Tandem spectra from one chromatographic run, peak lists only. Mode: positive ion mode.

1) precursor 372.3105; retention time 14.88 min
313.269 100
84.949 15
211.179 13
144.104 1

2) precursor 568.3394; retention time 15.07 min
184.046 100
550.460 88
502.709 17
497.105 3
124.917 1

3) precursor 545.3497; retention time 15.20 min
184.073 100
185.078 22
133.086 11
310.143 7
358.212 6
336.930 6
273.978 6
197.065 6
115.933 5

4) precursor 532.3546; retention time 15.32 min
375.172 100
431.234 68
487.297 21
319.109 5
532.355 3

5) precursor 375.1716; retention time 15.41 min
319.109 100
375.172 57
263.047 47
315.244 1

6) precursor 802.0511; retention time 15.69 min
133.086 100
177.112 38
102.067 15
134.089 13
124.081 9
221.138 8
155.099 7
178.115 7
131.070 6
117.091 6

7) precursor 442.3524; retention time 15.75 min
239.164 100
334.825 98
383.294 75
349.033 66
144.949 43
245.226 39
221.170 34
263.228 22
433.419 14
365.342 14

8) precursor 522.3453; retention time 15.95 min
184.073 100
185.077 36
186.078 26
104.107 4
504.333 2
125.000 2

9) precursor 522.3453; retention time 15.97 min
504.372 100
183.985 85
184.986 30
185.979 27
502.407 3
465.386 2
491.739 2
500.781 2
124.947 1

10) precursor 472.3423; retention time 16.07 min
455.467 100
187.127 95
131.023 79
173.115 69
157.025 66
159.114 60
213.170 60
121.123 58
119.037 58
437.419 57

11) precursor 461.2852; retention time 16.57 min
443.148 100
444.387 40
401.119 34
425.475 23
402.463 17
417.009 16
305.368 15
441.218 14
445.399 14
431.043 14

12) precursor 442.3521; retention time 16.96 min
316.267 100
315.317 72
270.283 60
424.471 49
383.413 36
145.010 25
397.446 22
271.188 16
221.272 16
245.301 15

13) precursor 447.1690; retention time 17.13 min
388.400 100
335.228 64
391.261 42
271.239 25
431.229 23
279.195 16
289.193 15
387.245 12
307.175 10
215.137 9

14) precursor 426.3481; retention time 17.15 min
246.251 100
366.363 93
264.269 92
367.227 51
247.103 49
265.266 47
176.179 42
283.225 39
310.077 38
284.277 38

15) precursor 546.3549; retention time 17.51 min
183.992 100
528.408 85
529.514 13
474.747 11
475.562 2
469.331 2
124.936 1
473.803 1
486.329 1

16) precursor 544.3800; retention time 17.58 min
473.525 100
467.830 20
526.450 15
184.051 13
468.554 1

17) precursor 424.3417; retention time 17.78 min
245.213 100
263.247 83
365.315 64
269.144 43
283.257 38
255.152 32
295.247 28
189.064 27
309.217 27
179.186 27

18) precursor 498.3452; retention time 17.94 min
184.073 100
185.077 42
186.078 31
498.344 7
480.334 3
104.107 3
123.117 1

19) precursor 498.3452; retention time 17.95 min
480.388 100
184.003 75
184.995 31
186.017 27
481.411 6
478.469 3
124.966 2
412.482 2
413.161 1
427.113 1

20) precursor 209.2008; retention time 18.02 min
191.140 100
149.015 31
168.042 26
139.054 21
135.078 20
182.201 16
167.131 12
163.193 11
125.109 10
191.810 8

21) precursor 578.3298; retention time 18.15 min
518.434 100
560.409 40
519.402 28
535.448 22
561.625 18
184.189 16
437.441 11
536.380 10
390.404 8
569.377 7

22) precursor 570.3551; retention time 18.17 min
552.467 100
184.032 81
553.497 66
511.500 7
561.636 5
465.549 5
330.135 4
503.439 4
509.516 3
510.400 3

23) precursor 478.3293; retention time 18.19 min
419.320 100
460.401 29
337.305 23
420.391 15
461.417 6
469.329 5
341.335 5
418.295 3
448.074 2
443.443 2

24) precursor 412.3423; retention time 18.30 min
353.285 100
394.466 38
269.198 29
395.402 26
297.303 18
354.343 16
191.204 13
129.079 13
255.238 10
403.945 10

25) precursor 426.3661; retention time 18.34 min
326.716 100
327.321 21
417.719 16
318.367 15
409.435 3
408.263 3
366.235 3
383.192 2
367.163 2

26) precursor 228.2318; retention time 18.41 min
211.188 100
184.021 64
182.171 48
193.180 42
185.924 35
142.960 25
184.901 20
211.814 16
144.142 11
154.174 10

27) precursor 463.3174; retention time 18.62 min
446.235 100
445.268 78
403.290 32
407.326 25
427.316 20
436.881 14
387.271 12
341.419 11
291.977 11
432.810 8

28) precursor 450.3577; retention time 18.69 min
391.383 100
307.282 59
127.027 58
321.389 33
279.244 32
293.248 30
335.326 26
405.350 22
109.136 19
271.316 18

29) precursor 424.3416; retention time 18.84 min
407.404 100
245.180 24
365.326 18
263.255 15
406.293 11
283.231 7
175.128 7
295.310 6
269.315 5
165.092 5

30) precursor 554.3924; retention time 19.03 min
104.107 100
260.031 22
184.073 21
120.966 8
100.866 7
256.741 7
401.355 7
185.923 7
421.662 7
331.114 6

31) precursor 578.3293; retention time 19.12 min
518.360 100
519.310 37
560.290 29
437.327 12
462.341 11
535.304 10
390.349 8
322.012 6
536.335 6
527.146 4

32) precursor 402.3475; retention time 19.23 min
402.348 100
342.272 31
343.275 13
240.241 6
341.269 5
144.102 3
239.237 3
145.106 2
241.245 1
258.250 1

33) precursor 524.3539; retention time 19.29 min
183.993 100
506.421 44
184.993 17
185.973 11
507.523 2
504.497 1
124.978 1

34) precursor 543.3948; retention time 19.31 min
133.086 100
177.112 36
102.067 22
124.081 11
146.094 6
155.099 6
131.070 5
221.140 5
199.125 4
117.090 3

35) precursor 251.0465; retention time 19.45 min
233.277 100
137.110 10
161.122 9
153.135 8
127.098 7
193.169 6
187.105 6
165.102 6
207.142 5
167.105 5

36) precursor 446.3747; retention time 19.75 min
387.315 100
430.240 31
428.493 25
429.503 24
369.381 18
386.342 17
437.500 13
144.999 11
299.283 10
388.259 10

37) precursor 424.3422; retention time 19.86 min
365.321 100
407.409 29
263.311 17
245.219 16
406.379 8
366.380 4
364.299 4
281.232 4
161.156 3
189.137 3

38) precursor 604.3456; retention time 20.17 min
104.107 100
488.298 34
266.064 17
221.006 14
504.345 11
429.225 8
459.235 7
184.073 6
239.017 5
339.289 4

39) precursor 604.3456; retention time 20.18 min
544.423 100
463.407 27
545.358 23
586.490 22
587.524 15
561.222 15
441.382 13
546.499 11
501.351 9
582.171 8

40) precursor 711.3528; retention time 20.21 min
653.277 100
693.555 15
692.757 9
661.535 8
184.040 7
651.428 6
526.542 6
667.828 5
689.458 4
679.996 4

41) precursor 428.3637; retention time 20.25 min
368.318 100
369.316 62
266.288 26
398.118 23
270.211 22
298.235 20
284.182 20
367.336 17
312.294 16
256.134 15

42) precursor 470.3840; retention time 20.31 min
411.388 100
267.249 92
145.045 60
426.510 51
452.444 44
273.208 43
410.443 38
291.312 37
453.455 22
448.436 21

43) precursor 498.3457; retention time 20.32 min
184.073 100
104.107 44
185.077 37
186.078 29
105.110 15
480.332 5
125.000 4
498.341 4
314.278 3
315.279 3

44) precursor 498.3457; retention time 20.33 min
480.441 100
184.039 15
481.492 11
185.135 6
478.404 3
439.437 3
438.410 2
104.018 2
186.178 2
437.433 2

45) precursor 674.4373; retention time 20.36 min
183.979 100
657.524 14
615.377 12
656.359 9
533.503 9
283.332 6
587.525 5
644.837 4
502.432 4
524.477 4

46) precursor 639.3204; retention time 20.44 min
611.456 100
583.376 16
369.310 12
621.495 4
433.261 4
184.154 2
555.457 2
527.326 1
579.494 1

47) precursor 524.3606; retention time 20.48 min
506.442 100
184.039 24
463.300 14
507.489 8
465.313 8
185.014 7
504.483 6
493.822 5
450.275 4
186.052 4

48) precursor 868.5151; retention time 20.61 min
453.376 100
654.516 93
499.438 68
371.258 59
298.289 40
850.589 35
821.611 29
216.190 29
571.556 24
581.612 22

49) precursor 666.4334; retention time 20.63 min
616.507 100
183.981 47
648.548 11
481.524 9
615.846 3
410.431 3
525.526 2
649.385 2
631.592 2
634.598 2

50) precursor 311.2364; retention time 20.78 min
293.244 100
279.340 13
227.253 11
209.252 8
213.192 8
251.174 7
283.226 5
237.286 5
294.113 4
211.175 4

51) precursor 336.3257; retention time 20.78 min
336.322 100
319.299 70
301.289 39
95.085 11
295.036 8
123.117 6
318.282 6
254.246 5
109.101 5
137.132 5

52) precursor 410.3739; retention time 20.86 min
351.260 100
350.343 90
352.369 61
392.229 28
393.331 18
369.152 12
322.188 6
336.295 5
366.204 5
294.294 4

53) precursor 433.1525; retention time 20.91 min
335.205 100
424.919 87
377.072 48
279.094 29
415.439 24
320.986 24
416.396 20
322.918 14
391.299 13
271.334 9

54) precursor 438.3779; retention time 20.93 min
421.431 100
239.169 21
420.439 19
379.410 5
284.319 5
419.683 2
422.092 2

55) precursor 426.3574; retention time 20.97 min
367.315 100
265.271 27
297.230 24
283.225 23
269.193 22
255.162 17
311.328 17
247.313 14
241.141 10
227.176 7

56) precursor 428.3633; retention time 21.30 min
369.362 100
368.329 92
266.252 47
270.246 33
284.245 30
269.247 30
312.212 24
285.207 21
299.265 21
313.284 19

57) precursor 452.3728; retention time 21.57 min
379.332 100
273.245 69
291.323 53
435.378 41
297.267 39
393.378 32
311.274 32
255.165 25
189.176 23
269.213 22

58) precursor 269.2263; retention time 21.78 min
251.245 100
233.241 26
237.242 16
171.128 11
138.996 11
131.066 10
187.139 9
252.219 9
227.181 9
199.227 9

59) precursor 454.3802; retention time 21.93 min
436.334 100
437.456 47
394.441 31
274.328 26
395.455 15
256.301 13
396.364 13
393.340 12
191.242 12
444.918 11

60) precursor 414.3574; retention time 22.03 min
355.332 100
253.293 16
356.364 14
396.360 6
397.339 4
395.381 4
354.419 2
144.094 1

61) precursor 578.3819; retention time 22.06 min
183.999 100
364.369 27
437.410 26
560.481 16
338.109 7
523.307 3
518.229 2
215.151 2
561.472 2
402.384 2

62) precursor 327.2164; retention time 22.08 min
310.264 100
311.306 75
252.056 34
284.306 21
268.095 20
265.194 18
134.104 16
256.915 14
286.034 13
293.326 10

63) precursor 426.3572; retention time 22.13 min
367.323 100
265.249 30
283.222 24
297.246 20
311.272 19
269.196 18
247.243 16
255.184 14
241.142 10
325.271 6

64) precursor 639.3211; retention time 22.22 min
611.417 100
583.339 23
369.243 15
621.446 8
433.305 4
555.393 2
527.337 2
612.029 2
581.576 2
184.099 2

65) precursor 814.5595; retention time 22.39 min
796.588 100
778.621 20
797.247 8
183.997 5
510.376 5
771.583 4
629.701 4
753.580 4
755.595 3
770.468 3

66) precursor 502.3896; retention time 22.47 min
361.311 100
485.448 57
443.437 51
484.298 41
359.326 18
441.280 15
439.410 11
444.483 11
146.974 8
459.352 8

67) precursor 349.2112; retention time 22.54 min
331.370 100
330.220 18
332.205 14
237.024 13
195.060 11
150.942 11
286.254 11
251.231 10
314.384 10
259.271 10

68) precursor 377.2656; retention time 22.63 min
359.313 100
345.377 29
195.155 27
253.222 16
319.132 16
318.172 13
251.254 13
223.171 12
274.182 12
132.943 11

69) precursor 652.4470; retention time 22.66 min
184.073 100
185.077 25
186.078 12
511.364 3
652.450 2
341.306 2
125.000 2

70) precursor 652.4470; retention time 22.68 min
184.006 100
511.455 33
185.026 28
634.586 15
186.033 13
635.501 11
592.436 5
467.488 5
482.517 3
611.529 3

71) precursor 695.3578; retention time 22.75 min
183.985 100
677.564 73
686.727 48
662.638 39
554.476 37
569.511 32
676.863 30
635.330 30
645.542 27
663.609 25

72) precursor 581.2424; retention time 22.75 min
525.182 100
581.245 95
393.088 54
337.025 37
469.119 25
526.185 23
239.048 8
394.091 7
147.117 7
470.123 5

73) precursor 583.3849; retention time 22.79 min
527.186 100
526.185 24
395.092 23
394.090 20
471.124 18
338.028 13
339.029 11
219.175 11
337.024 10
393.087 10

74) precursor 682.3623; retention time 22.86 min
581.243 100
525.180 39
393.086 18
637.306 13
337.024 9
469.118 5
147.117 2
239.047 2
295.109 1
184.073 1

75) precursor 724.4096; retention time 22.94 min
637.506 100
706.526 90
184.002 76
715.972 64
665.550 64
638.464 53
674.558 46
692.551 46
664.588 38
705.375 38

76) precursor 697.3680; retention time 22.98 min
581.243 100
525.180 24
637.307 22
184.073 12
393.088 8
659.287 4
337.023 3
444.746 2
376.827 2
334.130 2

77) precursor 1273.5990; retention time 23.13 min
637.397 100
581.350 47
525.271 17
469.299 3
337.044 1
638.245 1

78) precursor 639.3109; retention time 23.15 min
583.249 100
527.186 29
582.246 21
639.313 14
526.184 14
394.090 8
395.092 8
393.087 4
337.024 3
338.028 3

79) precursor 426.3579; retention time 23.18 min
367.308 100
265.209 18
283.128 15
297.173 12
269.149 11
311.197 10
255.168 8
247.279 7
241.165 5
409.405 3

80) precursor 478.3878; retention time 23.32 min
419.452 100
420.413 31
335.324 24
461.412 18
460.393 17
109.097 13
321.267 11
165.107 10
337.367 10
184.129 10

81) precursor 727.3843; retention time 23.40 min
669.330 100
613.268 83
184.073 79
369.182 43
557.206 22
313.119 8
185.077 8
526.467 7
167.212 6
421.717 5

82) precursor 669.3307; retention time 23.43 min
369.183 100
613.269 94
557.206 53
669.331 46
313.120 29
181.026 16
283.109 12
245.094 7
501.145 4
339.172 3

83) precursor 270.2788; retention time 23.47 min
158.171 100
252.146 44
71.093 12
200.999 6
229.263 5
154.014 5
128.887 5
205.264 4
210.085 4
98.120 4

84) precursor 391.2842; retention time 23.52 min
279.190 100
148.956 90
251.099 44
195.190 31
166.929 29
113.080 21
261.129 19
373.429 18
71.082 11
374.284 5

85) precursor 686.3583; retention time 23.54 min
669.449 100
545.488 53
668.493 47
184.084 32
627.560 24
667.854 17
644.474 14
643.567 14
686.364 11
429.186 10

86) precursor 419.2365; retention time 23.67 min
297.187 100
221.123 43
116.972 29
193.152 22
401.361 21
410.125 11
410.891 10
219.095 9
402.326 9
379.683 6

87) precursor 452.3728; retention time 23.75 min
435.423 100
434.335 59
298.301 16
273.233 8
393.299 6
249.279 3
280.280 2
189.194 2
111.080 2
175.131 1

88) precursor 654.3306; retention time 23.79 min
637.350 100
392.388 15
596.604 11
513.497 9
595.520 4
594.457 4
283.282 3
622.530 3
501.793 2
602.958 2

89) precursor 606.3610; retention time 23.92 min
546.427 100
588.422 48
547.365 32
465.450 25
184.012 20
548.460 13
563.544 11
322.042 9
364.347 8
265.266 8

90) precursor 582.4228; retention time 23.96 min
441.440 100
564.472 64
526.264 63
524.454 55
440.454 17
525.278 15
341.382 15
439.522 14
527.286 7
482.548 4

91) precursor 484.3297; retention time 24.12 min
343.311 100
341.305 25
342.308 24
104.107 5
312.317 4
350.678 3
155.010 2
310.308 2
124.166 2
123.116 2

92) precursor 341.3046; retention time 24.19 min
285.337 100
97.118 37
109.086 34
95.084 32
137.134 25
81.059 21
111.080 18
249.290 15
123.057 12
239.266 10

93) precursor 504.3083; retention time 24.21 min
443.346 100
461.337 97
448.320 30
486.360 18
237.987 4
466.262 2
487.440 2
462.171 2
474.084 2
182.028 1

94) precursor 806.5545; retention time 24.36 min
788.669 100
184.066 33
770.642 22
636.559 17
688.535 12
650.629 6
706.695 5
702.713 4
745.616 2
665.570 2

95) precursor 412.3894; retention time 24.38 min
352.328 100
394.403 66
395.327 44
354.211 15
301.195 8
356.221 8
368.847 7
175.008 6
371.093 5
247.232 5

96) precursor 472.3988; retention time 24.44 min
413.440 100
395.323 77
144.977 49
293.243 39
414.421 20
311.268 19
275.255 17
455.408 15
283.237 14
255.150 14

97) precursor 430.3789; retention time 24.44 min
430.380 100
370.303 33
371.307 13
144.102 5
369.301 5
268.272 5
145.106 2
267.268 2
286.282 1
269.275 1

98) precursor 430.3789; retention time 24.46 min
370.346 100
371.335 40
369.332 13
268.255 10
267.230 6
311.285 2

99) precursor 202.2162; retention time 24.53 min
141.998 100
184.155 14
160.171 11
143.085 6
161.129 3
158.134 2
185.145 2
132.045 2
174.157 2

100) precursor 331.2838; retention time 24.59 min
98.984 100
188.961 37
121.101 28
237.066 28
326.272 27
167.164 26
93.102 24

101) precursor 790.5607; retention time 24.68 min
772.665 100
605.718 89
754.663 28
184.001 6
550.456 3
773.754 2
649.701 2
604.842 2
760.243 2
717.681 1

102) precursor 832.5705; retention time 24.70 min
814.727 100
796.726 27
184.016 22
662.660 11
714.663 8
676.620 8
789.615 5
778.750 4
592.595 4
728.780 3

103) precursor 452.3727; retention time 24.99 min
393.386 100
435.462 45
434.277 24
291.264 21
273.292 9
444.150 8
298.341 7
443.287 7
258.310 6
394.441 6

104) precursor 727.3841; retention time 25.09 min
709.506 100
677.552 59
667.600 49
184.208 49
695.744 42
669.553 39
683.565 29
668.524 28
629.618 27
185.066 26

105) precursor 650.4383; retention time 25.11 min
184.023 100
524.455 36
632.490 19
509.523 6
506.536 5
394.143 3
607.441 2
592.539 2
618.740 2
633.387 2

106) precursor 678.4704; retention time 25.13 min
183.996 100
618.632 12
660.467 12
505.482 12
491.412 12
661.593 11
619.571 8
423.251 7
636.612 5
537.622 4

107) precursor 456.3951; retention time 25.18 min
284.311 100
298.263 97
312.377 96
341.416 78
295.305 77
270.247 65
313.362 62
256.236 62
326.336 57
271.264 53

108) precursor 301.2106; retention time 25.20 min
283.264 100
241.095 48
189.159 42
227.183 38
255.314 33
259.099 26
240.179 25
256.891 25
149.021 25
245.198 19

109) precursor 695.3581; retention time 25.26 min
635.529 100
677.498 50
183.958 39
645.587 31
636.555 25
676.654 16
567.495 15
653.614 14
439.250 12
578.523 12

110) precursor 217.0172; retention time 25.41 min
157.077 100
199.140 61
155.062 46
173.104 33
159.042 23
158.010 22
114.091 21
176.010 21
115.051 17
189.196 16

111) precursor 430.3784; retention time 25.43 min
430.379 100
370.303 29
371.306 13
268.271 5
144.102 3
369.300 3
145.105 2
267.268 2
95.085 1
269.274 1

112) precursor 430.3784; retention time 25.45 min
370.388 100
371.386 43
369.405 16
268.314 11
267.289 5
269.329 3
412.462 2
250.293 1
286.344 1
342.053 1

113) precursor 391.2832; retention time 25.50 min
148.944 100
279.177 97
113.151 30
167.019 26
373.331 22
294.333 16
71.068 16
261.156 12
331.285 7
133.069 5

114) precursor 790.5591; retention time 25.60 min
772.685 100
605.658 63
754.642 24
183.979 12
550.354 10
773.762 8
772.057 6
649.472 4
731.555 3
790.552 3

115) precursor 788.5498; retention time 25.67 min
770.598 100
183.982 29
771.666 20
603.572 7
729.523 6
647.548 3
728.684 2
752.529 2
548.407 2
756.606 2

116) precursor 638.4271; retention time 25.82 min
582.246 100
526.183 82
337.023 42
393.087 41
394.090 39
184.073 26
338.026 22
525.180 22
470.121 14
581.240 11

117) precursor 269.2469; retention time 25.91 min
251.229 100
233.289 21
252.142 20
210.170 16
85.121 16
209.200 14
215.261 13
125.090 7
228.123 7
139.181 6

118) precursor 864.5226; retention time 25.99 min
846.605 100
723.602 27
563.458 22
341.344 21
704.499 20
439.385 17
828.584 15
686.611 10
569.371 9
710.526 8

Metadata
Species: Papio anubis
MS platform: LTQ Orbitrap Velos (Thermo Scientific)
Material: fetal cardiac tissue
Title: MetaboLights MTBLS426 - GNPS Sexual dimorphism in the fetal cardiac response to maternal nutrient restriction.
